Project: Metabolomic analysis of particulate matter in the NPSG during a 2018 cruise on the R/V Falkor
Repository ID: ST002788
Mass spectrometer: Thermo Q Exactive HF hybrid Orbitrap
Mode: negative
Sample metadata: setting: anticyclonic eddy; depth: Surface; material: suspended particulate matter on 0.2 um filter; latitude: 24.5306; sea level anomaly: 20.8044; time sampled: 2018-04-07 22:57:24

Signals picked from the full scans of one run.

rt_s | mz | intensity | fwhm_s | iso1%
1210 | 369.386 | 3.0e5 | 12 | -
1210 | 139.974 | 2.8e5 | 36 | -
1210 | 326.852 | 2.3e5 | 26 | -
1210 | 288.887 | 2.1e5 | 9 | -
1210 | 60.974 | 2.0e5 | 11 | -
1210 | 74.961 | 1.8e5 | 27 | -
1210 | 504.823 | 1.8e5 | 10 | -
1210 | 525.832 | 1.7e5 | 12 | -
1212 | 701.751 | 3.7e5 | 19 | -
1212 | 564.796 | 3.2e5 | 10 | -
1212 | 704.764 | 2.7e5 | 4 | -
1212 | 817.396 | 1.7e5 | 7 | -
1212 | 653.792 | 1.5e5 | 5 | -
1213 | 556.805 | 7.3e5 | 28 | -
1213 | 833.722 | 3.6e5 | 12 | -
1213 | 61.027 | 3.3e5 | 48 | -
1213 | 622.796 | 3.2e5 | 5 | -
1213 | 747.747 | 3.2e5 | 12 | -
1213 | 675.279 | 2.6e5 | 25 | -
1213 | 270.942 | 2.3e5 | 36 | -
1214 | 576.801 | 6.7e5 | 41 | -
1214 | 311.881 | 3.4e5 | 36 | -
1214 | 781.241 | 2.4e5 | 5 | -
1214 | 272.901 | 2.0e5 | 26 | -
1214 | 258.909 | 1.9e5 | 9 | -
1214 | 125.035 | 4.9e5 | 10 | -
1214 | 108.019 | 4.6e5 | 11 | -
1214 | 641.282 | 3.9e5 | 56 | -
1214 | 149.046 | 3.4e5 | 4 | -
1214 | 757.747 | 3.2e5 | 16 | -
1214 | 724.772 | 3.2e5 | 10 | -
1214 | 60.957 | 3.0e5 | 41 | -
1214 | 651.781 | 2.9e5 | 21 | -
1214 | 323.899 | 2.9e5 | 29 | -
1214 | 670.761 | 2.5e5 | 23 | -
1214 | 865.371 | 2.0e5 | 7 | -
1214 | 702.097 | 2.0e5 | 5 | -
1214 | 614.301 | 1.8e5 | 7 | -
1216 | 443.853 | 4.5e5 | 30 | -
1216 | 719.431 | 1.8e5 | 9 | -
1217 | 523.820 | 7.0e5 | 27 | -
1217 | 516.333 | 7.0e5 | 9 | -
1217 | 60.869 | 7.0e5 | 4 | -
1217 | 227.319 | 3.5e5 | 42 | -
1217 | 675.778 | 3.1e5 | 19 | -
1218 | 337.390 | 7.7e5 | 15 | -
1218 | 418.841 | 4.8e5 | 50 | -
1218 | 681.754 | 3.7e5 | 46 | -
1219 | 187.062 | 4.4e5 | 31 | -
1219 | 82.974 | 2.3e5 | 18 | -
1219 | 250.940 | 1.8e5 | 12 | -
1219 | 515.852 | 1.7e5 | 7 | -
1220 | 90.009 | 5.2e5 | 6 | -
1220 | 701.751 | 3.4e5 | 19 | -
1220 | 841.707 | 3.2e5 | 6 | -
1220 | 243.919 | 2.8e5 | 9 | -
1220 | 800.730 | 2.8e5 | 13 | -
1220 | 874.700 | 2.3e5 | 16 | -
1220 | 830.051 | 2.3e5 | 10 | -
1221 | 60.974 | 1.6e5 | 12 | -
1222 | 312.876 | 4.9e5 | 11 | -
1222 | 65.997 | 6.2e5 | 11 | -
1222 | 716.756 | 4.6e5 | 16 | -
1222 | 335.398 | 2.9e5 | 11 | -
1222 | 96.008 | 2.7e5 | 25 | -
1222 | 878.209 | 2.4e5 | 12 | -
1222 | 606.786 | 2.0e5 | 17 | -
1223 | 410.867 | 6.3e5 | 73 | -
1224 | 514.819 | 3.1e5 | 38 | -
1224 | 342.883 | 3.1e5 | 27 | -
1224 | 261.918 | 2.4e5 | 9 | -
1224 | 369.386 | 1.9e5 | 13 | -
1224 | 507.335 | 1.7e5 | 10 | -
1225 | 133.051 | 8.0e5 | 5 | -
1225 | 157.051 | 7.7e5 | 4 | -
1225 | 123.055 | 7.2e5 | 10 | -
1225 | 150.066 | 6.9e5 | 36 | -
1225 | 60.870 | 6.8e5 | 10 | -
1225 | 121.040 | 6.5e5 | 11 | -
1225 | 162.066 | 5.0e5 | 16 | -
1225 | 189.078 | 4.5e5 | 29 | -
1225 | 146.035 | 4.4e5 | 12 | -
1225 | 164.046 | 3.8e5 | 12 | -
1225 | 202.073 | 3.7e5 | 18 | -
1225 | 133.040 | 3.7e5 | 15 | -
1225 | 177.077 | 3.4e5 | 22 | -
1225 | 173.046 | 3.3e5 | 21 | -
1225 | 76.987 | 2.3e5 | 6 | -
1225 | 110.024 | 1.8e5 | 7 | -
1226 | 622.796 | 4.1e5 | 6 | -
1226 | 885.695 | 3.0e5 | 18 | -
1226 | 313.918 | 2.9e5 | 28 | -
1226 | 652.817 | 2.2e5 | 20 | -
1226 | 251.919 | 2.2e5 | 18 | -
1226 | 245.909 | 2.0e5 | 14 | -
1226 | 87.008 | 1.7e5 | 5 | -
1227 | 810.732 | 2.6e5 | 5 | -
1227 | 462.868 | 2.5e5 | 20 | -
1228 | 496.337 | 7.0e5 | 19 | -
1228 | 593.810 | 4.2e5 | 7 | -
1228 | 71.982 | 3.7e5 | 18 | -
1228 | 101.034 | 1.7e5 | 5 | -
1229 | 569.814 | 5.5e5 | 32 | -
1229 | 682.765 | 4.5e5 | 8 | -
1229 | 313.903 | 2.2e5 | 13 | -
1229 | 724.769 | 4.7e5 | 9 | -
1229 | 568.304 | 4.2e5 | 52 | -
1229 | 735.746 | 4.1e5 | 15 | -
1229 | 728.760 | 2.9e5 | 9 | -
1229 | 82.974 | 2.5e5 | 7 | -
1229 | 449.861 | 1.5e5 | 6 | -
1230 | 484.833 | 2.5e5 | 11 | -
1230 | 80.964 | 2.4e5 | 21 | -
1231 | 124.050 | 7.3e5 | 15 | -
1231 | 175.062 | 7.3e5 | 4 | -
1231 | 86.024 | 7.0e5 | 12 | -
1231 | 98.024 | 6.4e5 | 8 | -
1231 | 171.067 | 6.3e5 | 15 | -
1231 | 93.008 | 6.1e5 | 18 | -
1231 | 97.040 | 6.0e5 | 9 | -
1231 | 111.055 | 5.9e5 | 17 | -
1231 | 159.067 | 5.4e5 | 6 | -
1231 | 137.035 | 5.2e5 | 14 | -
1231 | 111.019 | 5.0e5 | 16 | -
1231 | 747.248 | 4.9e5 | 12 | -
1231 | 149.046 | 4.8e5 | 19 | -
1231 | 160.051 | 4.2e5 | 10 | -
1231 | 190.073 | 3.7e5 | 8 | -
1231 | 75.008 | 3.7e5 | 20 | -
1231 | 138.066 | 3.6e5 | 16 | -
1231 | 315.902 | 3.6e5 | 7 | -
1231 | 116.024 | 3.2e5 | 29 | -
1231 | 663.274 | 2.5e5 | 22 | -
1232 | 61.017 | 5.6e5 | 12 | -
1233 | 454.853 | 5.0e5 | 5 | -
1233 | 314.918 | 3.2e5 | 38 | -
1233 | 60.957 | 2.3e5 | 13 | -
1234 | 121.051 | 7.3e5 | 13 | -
1234 | 463.849 | 5.3e5 | 10 | -
1234 | 161.046 | 4.1e5 | 7 | -
1234 | 89.013 | 3.2e5 | 10 | -
1234 | 243.919 | 3.1e5 | 4 | -
1234 | 119.024 | 3.0e5 | 17 | -
1234 | 739.427 | 2.6e5 | 11 | -
1235 | 144.056 | 3.1e5 | 34 | -
1235 | 419.868 | 2.3e5 | 18 | -
1237 | 787.398 | 3.4e5 | 9 | -
1237 | 61.017 | 3.3e5 | 26 | -
1237 | 803.404 | 3.0e5 | 11 | -
1237 | 564.797 | 2.4e5 | 10 | -
1237 | 614.302 | 2.4e5 | 31 | -
1237 | 376.907 | 2.2e5 | 11 | -
1237 | 337.905 | 2.1e5 | 6 | -
1237 | 61.036 | 2.0e5 | 9 | -
1237 | 390.372 | 6.7e5 | 10 | -
1237 | 768.084 | 5.4e5 | 8 | -
1237 | 788.729 | 3.3e5 | 7 | -
1237 | 206.911 | 2.6e5 | 7 | -
1237 | 251.919 | 2.5e5 | 7 | -
1237 | 575.789 | 2.4e5 | 7 | -
1237 | 76.969 | 2.3e5 | 11 | -
1237 | 255.233 | 2.0e5 | 7 | -
1238 | 508.836 | 7.8e5 | 31 | -
1238 | 728.761 | 3.9e5 | 5 | -
1238 | 261.918 | 2.2e5 | 5 | -
1239 | 171.960 | 4.8e5 | 75 | -
1239 | 124.971 | 4.4e5 | 24 | -
1239 | 735.746 | 3.6e5 | 7 | -
1239 | 878.209 | 3.2e5 | 4 | -
1239 | 610.793 | 2.7e5 | 7 | -
1239 | 273.925 | 2.6e5 | 33 | -
1239 | 484.833 | 2.4e5 | 8 | -
1239 | 93.033 | 2.2e5 | 26 | -
1239 | 311.882 | 1.9e5 | 9 | -
1240 | 315.402 | 6.2e5 | 27 | -
1240 | 830.728 | 4.7e5 | 9 | -
1240 | 507.334 | 3.9e5 | 57 | -
1240 | 622.296 | 3.7e5 | 15 | -
1240 | 720.268 | 3.0e5 | 18 | -
1240 | 545.819 | 2.5e5 | 6 | -
1240 | 392.855 | 2.2e5 | 9 | -
1240 | 787.719 | 2.0e5 | 6 | -
1241 | 516.832 | 5.9e5 | 18 | -
1241 | 549.818 | 5.6e5 | 33 | -
1241 | 508.850 | 4.8e5 | 19 | -
1241 | 651.783 | 3.7e5 | 27 | -
1241 | 841.707 | 3.5e5 | 22 | -
1241 | 757.747 | 3.3e5 | 27 | -
1241 | 185.975 | 3.0e5 | 48 | -
1242 | 689.441 | 6.9e5 | 21 | -
1242 | 60.870 | 6.8e5 | 26 | -
1242 | 593.809 | 5.0e5 | 9 | -
1242 | 705.799 | 3.8e5 | 31 | -
1242 | 588.300 | 3.7e5 | 11 | -
1242 | 874.702 | 2.6e5 | 11 | -
1242 | 860.715 | 2.5e5 | 9 | -
1242 | 486.856 | 2.1e5 | 6 | -
1242 | 133.040 | 1.7e5 | 14 | -
1243 | 251.421 | 3.1e5 | 16 | -
1244 | 313.918 | 4.0e5 | 42 | -
1244 | 147.067 | 3.9e5 | 39 | -
1244 | 186.078 | 3.6e5 | 49 | -
1244 | 146.035 | 2.5e5 | 11 | -
1244 | 181.958 | 2.0e5 | 6 | -
1244 | 752.759 | 4.9e5 | 20 | -
1244 | 747.747 | 4.4e5 | 11 | -
1244 | 750.760 | 2.6e5 | 18 | -
1245 | 655.788 | 7.0e5 | 26 | -
1245 | 241.921 | 2.8e5 | 11 | -
1245 | 865.371 | 2.4e5 | 11 | -
1245 | 675.277 | 2.2e5 | 7 | -
1245 | 765.412 | 2.0e5 | 7 | -
1246 | 711.432 | 7.3e5 | 13 | -
1246 | 694.806 | 4.2e5 | 21 | -
1246 | 803.744 | 3.1e5 | 5 | -
1246 | 114.935 | 2.4e5 | 20 | -
1247 | 101.034 | 2.3e5 | 6 | -
1247 | 814.733 | 2.3e5 | 14 | -
1247 | 376.907 | 2.0e5 | 4 | -
1248 | 442.866 | 7.9e5 | 66 | -
1248 | 246.942 | 4.4e5 | 59 | -
1248 | 774.749 | 2.8e5 | 9 | -
1248 | 545.819 | 2.8e5 | 11 | -
1248 | 416.899 | 2.3e5 | 4 | -
1248 | 91.021 | 2.1e5 | 6 | -
1248 | 227.947 | 1.8e5 | 5 | -
1249 | 747.788 | 6.3e5 | 13 | -
1249 | 270.929 | 5.8e5 | 105 | -
1249 | 485.854 | 3.3e5 | 97 | -
1249 | 515.851 | 2.9e5 | 8 | -
1249 | 781.743 | 2.7e5 | 7 | -
1250 | 167.960 | 5.0e5 | 55 | -
1250 | 177.946 | 3.1e5 | 76 | -
1250 | 780.232 | 3.1e5 | 24 | -
1250 | 787.399 | 2.3e5 | 9 | -
1250 | 398.811 | 1.9e5 | 13 | -
1251 | 715.755 | 7.6e5 | 21 | -
1251 | 684.109 | 7.6e5 | 5 | -
1251 | 622.296 | 5.5e5 | 10 | -
1251 | 61.002 | 5.4e5 | 9 | -
1251 | 768.082 | 5.1e5 | 11 | -
1251 | 227.319 | 4.5e5 | 12 | -
1251 | 811.763 | 4.3e5 | 10 | -
1251 | 641.782 | 4.1e5 | 9 | -
1251 | 149.046 | 4.1e5 | 11 | -
1251 | 788.737 | 3.3e5 | 7 | -
1251 | 185.971 | 3.0e5 | 93 | -
1251 | 116.024 | 2.7e5 | 9 | -
1251 | 99.019 | 2.7e5 | 10 | -
1251 | 61.010 | 2.4e5 | 10 | -
1251 | 207.953 | 2.2e5 | 18 | -
1251 | 800.231 | 2.2e5 | 4 | -
1251 | 760.413 | 2.0e5 | 9 | -
1252 | 788.088 | 4.9e5 | 8 | -
1252 | 569.314 | 4.5e5 | 14 | -
1252 | 692.783 | 4.2e5 | 33 | -
1252 | 725.106 | 3.4e5 | 6 | -
1252 | 434.842 | 2.3e5 | 5 | -
1252 | 702.097 | 5.0e5 | 17 | -
1252 | 738.112 | 4.1e5 | 15 | -
1252 | 747.089 | 3.6e5 | 10 | -
1252 | 82.974 | 3.5e5 | 8 | -
1252 | 61.027 | 3.5e5 | 42 | -
1252 | 782.410 | 3.4e5 | 11 | -
1252 | 237.932 | 3.2e5 | 55 | -
1252 | 653.794 | 3.1e5 | 62 | -
1252 | 687.280 | 3.1e5 | 13 | -
1252 | 747.247 | 2.7e5 | 11 | -
1252 | 270.921 | 2.5e5 | 12 | -
1252 | 630.772 | 2.0e5 | 10 | -
1253 | 125.035 | 4.5e5 | 25 | -
1253 | 138.066 | 4.4e5 | 17 | -
1253 | 97.039 | 4.4e5 | 16 | -
1253 | 71.982 | 3.4e5 | 19 | -
1253 | 187.062 | 3.3e5 | 12 | -
1253 | 160.051 | 3.2e5 | 5 | -
1253 | 752.079 | 3.2e5 | 7 | -
1253 | 166.061 | 3.1e5 | 9 | -
1253 | 202.073 | 2.7e5 | 16 | -
1253 | 119.024 | 2.5e5 | 8 | -
1253 | 384.876 | 2.1e5 | 11 | -
1254 | 750.262 | 3.1e5 | 21 | -
1254 | 283.264 | 2.5e5 | 11 | -
1255 | 821.720 | 4.3e5 | 17 | -
1255 | 682.126 | 3.2e5 | 7 | -
1255 | 161.046 | 2.2e5 | 10 | -
1255 | 179.986 | 1.4e5 | 9 | -
1256 | 676.111 | 6.8e5 | 11 | -
1256 | 845.725 | 6.2e5 | 34 | -
1256 | 878.209 | 5.3e5 | 43 | -
1256 | 760.086 | 5.2e5 | 34 | -
1256 | 833.745 | 5.0e5 | 9 | -
1256 | 761.252 | 4.9e5 | 26 | -
1256 | 873.713 | 4.5e5 | 11 | -
1256 | 867.216 | 2.9e5 | 11 | -
1256 | 780.231 | 2.7e5 | 6 | -
1256 | 730.090 | 2.7e5 | 9 | -
1256 | 865.372 | 2.7e5 | 5 | -
1256 | 610.291 | 2.6e5 | 10 | -
1257 | 838.392 | 5.2e5 | 20 | -
1257 | 610.824 | 5.2e5 | 25 | -
1257 | 369.386 | 3.1e5 | 11 | -
1257 | 243.919 | 2.6e5 | 50 | -
1257 | 80.916 | 1.8e5 | 7 | -
1258 | 732.428 | 6.9e5 | 23 | -
1258 | 885.695 | 3.7e5 | 13 | -
1258 | 773.250 | 2.7e5 | 11 | -
1258 | 800.771 | 2.7e5 | 18 | -
1258 | 728.760 | 2.6e5 | 9 | -
1259 | 270.942 | 3.3e5 | 25 | -
1259 | 363.895 | 2.2e5 | 19 | -
1259 | 817.731 | 2.7e5 | 14 | -
1259 | 591.315 | 2.7e5 | 7 | -
1260 | 602.304 | 6.4e5 | 36 | -
1260 | 822.754 | 4.6e5 | 20 | -
1260 | 343.897 | 3.4e5 | 55 | -
1260 | 745.433 | 2.0e5 | 9 | -
1261 | 814.234 | 5.2e5 | 16 | 83
1261 | 667.286 | 4.2e5 | 28 | -
1261 | 626.128 | 3.6e5 | 22 | -
1261 | 752.078 | 2.7e5 | 11 | -
1261 | 622.795 | 2.5e5 | 5 | -
1262 | 60.957 | 2.9e5 | 41 | -
1263 | 561.320 | 2.9e5 | 20 | -
1265 | 855.725 | 6.7e5 | 35 | -
1265 | 527.831 | 4.9e5 | 9 | -
1265 | 102.989 | 4.7e5 | 57 | -
1265 | 895.368 | 4.5e5 | 4 | -
1265 | 124.982 | 4.3e5 | 52 | -
1265 | 675.779 | 4.0e5 | 9 | -
1265 | 61.017 | 3.9e5 | 11 | -
1265 | 342.883 | 3.0e5 | 4 | -
1265 | 179.986 | 3.0e5 | 26 | -
1265 | 648.453 | 2.9e5 | 14 | -
1265 | 253.927 | 1.8e5 | 6 | -
1265 | 87.008 | 1.8e5 | 6 | -
1266 | 792.742 | 7.7e5 | 42 | -
1266 | 897.705 | 7.6e5 | 30 | -
1266 | 795.404 | 5.7e5 | 55 | -
1266 | 710.117 | 3.8e5 | 30 | -
1266 | 355.921 | 2.9e5 | 21 | -
1266 | 816.084 | 2.9e5 | 6 | -
1266 | 462.868 | 2.7e5 | 25 | -
1266 | 781.246 | 2.7e5 | 10 | -
1266 | 312.876 | 2.1e5 | 11 | -
1267 | 724.774 | 7.7e5 | 28 | -
1267 | 790.073 | 6.1e5 | 41 | -
1267 | 830.727 | 5.7e5 | 4 | -
1267 | 699.774 | 5.5e5 | 9 | -
1267 | 878.708 | 5.5e5 | 23 | -
1267 | 705.798 | 4.6e5 | 12 | -
1267 | 402.372 | 4.2e5 | 56 | -
1267 | 641.283 | 3.9e5 | 7 | -
1267 | 716.757 | 3.9e5 | 6 | -
1267 | 644.299 | 3.5e5 | 48 | -
1267 | 805.737 | 3.0e5 | 13 | -
1267 | 754.753 | 7.7e5 | 10 | -
1267 | 704.106 | 5.4e5 | 28 | -
1267 | 860.382 | 5.0e5 | 13 | -
1267 | 866.043 | 4.6e5 | 10 | -
1267 | 547.327 | 2.1e5 | 16 | -
1267 | 207.953 | 2.0e5 | 7 | -
1267 | 540.823 | 2.0e5 | 6 | -
1267 | 60.974 | 1.8e5 | 12 | -
1268 | 845.225 | 7.7e5 | 55 | -
1268 | 589.831 | 6.7e5 | 28 | -
1268 | 697.107 | 5.8e5 | 25 | -
1268 | 727.783 | 5.1e5 | 5 | -
1268 | 661.786 | 3.6e5 | 15 | -
1268 | 782.741 | 3.0e5 | 10 | -
1268 | 486.855 | 2.5e5 | 10 | -
1268 | 186.972 | 2.1e5 | 11 | -
1268 | 458.831 | 1.8e5 | 4 | -
1269 | 767.749 | 6.8e5 | 41 | -
1269 | 227.321 | 3.7e5 | 15 | -
1269 | 378.906 | 3.7e5 | 21 | -
1269 | 387.879 | 2.9e5 | 9 | -
1269 | 352.868 | 2.7e5 | 18 | -
1269 | 286.891 | 1.6e5 | 7 | -
1270 | 145.978 | 8.0e5 | 41 | -
1270 | 107.024 | 7.9e5 | 4 | -
1270 | 356.399 | 7.9e5 | 21 | -
1270 | 122.035 | 7.8e5 | 5 | -
1270 | 121.051 | 7.1e5 | 4 | -
1270 | 131.035 | 6.6e5 | 5 | -
1270 | 124.050 | 6.0e5 | 4 | -
1270 | 825.061 | 5.3e5 | 11 | -
1270 | 431.868 | 5.1e5 | 40 | -
1270 | 780.762 | 4.9e5 | 7 | -
1270 | 761.752 | 4.7e5 | 20 | -
1270 | 93.008 | 4.6e5 | 6 | -
1270 | 138.066 | 4.6e5 | 4 | -
1270 | 147.067 | 4.4e5 | 7 | -
1270 | 162.066 | 4.2e5 | 24 | -
1270 | 833.744 | 4.0e5 | 11 | -
1270 | 747.088 | 3.8e5 | 8 | -
1270 | 187.062 | 3.8e5 | 11 | -
1270 | 75.008 | 3.5e5 | 4 | -
1270 | 730.785 | 3.1e5 | 8 | -
1270 | 711.764 | 2.5e5 | 9 | -
